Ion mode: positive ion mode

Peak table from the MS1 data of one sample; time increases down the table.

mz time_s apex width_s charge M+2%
159.960 194 1.0e1 4 - -
100.505 194 8.1e0 5 - -
130.015 195 1.0e1 4 - -
596.120 196 8.1e0 5 - -
158.005 197 2.1e1 9 - -
158.010 197 1.5e1 8 - -
494.167 198 1.3e1 3 - -
101.092 198 5.1e0 2 - -
338.089 198 3.6e1 4 - -
102.015 199 7.1e0 6 - -
114.974 199 1.1e1 3 - -
139.992 199 8.1e0 4 - -
143.963 200 1.1e1 10 - -
186.957 200 3.2e1 3 - -
171.996 200 1.1e1 6 - -
115.965 201 1.2e1 6 - -
130.008 201 9.1e0 6 - -
263.144 202 2.2e1 3 - -
145.087 202 1.3e1 2 - -
599.164 203 2.3e1 5 - -
141.962 204 4.1e1 4 - -
100.511 204 1.1e1 8 - -
156.971 204 9.1e0 7 - -
115.965 205 1.3e1 5 - -
117.938 205 9.9e0 6 - -
360.099 205 3.0e0 5 - -
113.011 206 3.0e0 9 - -
112.017 207 1.4e1 13 - -
241.890 207 7.1e0 7 - -
117.962 209 6.2e0 5 - -
199.976 209 3.2e0 3 - -
185.981 209 3.0e0 6 - -
156.965 211 1.2e1 3 - -
130.012 211 1.0e1 6 - -
140.992 211 4.8e0 2 - -
437.179 212 9.1e0 5 - -
149.954 212 7.1e0 6 - -
112.963 213 1.2e1 4 - -
163.096 213 4.1e1 2 - -
127.077 213 3.8e1 2 - -
233.986 213 2.7e1 3 - -
130.162 213 7.1e0 3 - -
116.072 213 4.1e0 3 - -
295.125 215 2.8e1 3 - -
115.968 215 1.3e1 5 - -
114.972 215 1.3e1 6 - -
169.987 215 1.2e1 4 - -
635.061 216 3.4e1 2 - -
1163.277 216 2.1e1 2 - -
695.073 216 1.2e1 3 - -
581.656 216 7.2e0 3 - -
565.128 216 5.1e0 4 - -
131.968 217 4.4e0 7 - -
130.008 217 9.1e0 7 - -
186.956 218 4.0e1 6 - -
159.968 218 1.8e1 3 - -
468.033 219 2.7e1 3 - -
171.993 220 1.5e1 7 - -
346.200 220 5.1e0 4 - -
110.016 220 1.3e1 3 - -
143.962 220 9.6e0 4 - -
467.109 221 3.0e1 4 - -
169.976 221 1.0e1 4 - -
147.045 222 2.6e1 3 - -
773.200 222 1.7e1 4 - -
203.978 222 7.1e0 3 - -
263.143 223 2.1e1 3 - -
126.962 223 4.1e0 6 - -
744.210 223 2.2e1 3 - -
438.205 223 1.8e1 3 - -
112.016 223 1.1e1 6 - -
115.961 224 1.1e1 5 - -
111.985 225 1.4e1 4 - -
158.006 226 1.5e1 14 - -
195.061 226 7.1e0 4 - -
453.167 226 9.4e0 3 - -
743.201 227 2.4e1 4 - -
288.022 227 7.1e0 9 - -
564.130 227 3.0e1 4 - -
924.621 227 2.8e1 3 - -
925.140 227 1.9e1 4 - -
407.173 227 1.3e1 4 - -
335.142 227 6.1e0 4 - -
683.083 228 2.6e1 3 - -
609.592 228 2.1e1 2 - -
1200.239 228 6.1e0 2 - -
338.552 228 3.8e1 5 - -
636.056 228 1.9e1 5 - -
318.040 228 1.8e1 4 - -
339.548 229 1.7e1 6 - -
561.135 229 1.0e1 4 - -
647.169 229 7.1e0 3 - -
110.016 230 1.0e1 3 - -
141.959 230 3.8e1 11 - -
186.957 231 3.7e1 3 - -
548.068 231 6.1e0 3 - -
600.109 232 3.5e1 3 2 -
660.095 232 8.1e0 4 - -
1129.311 233 3.2e1 2 - -
112.017 233 1.3e1 6 - -
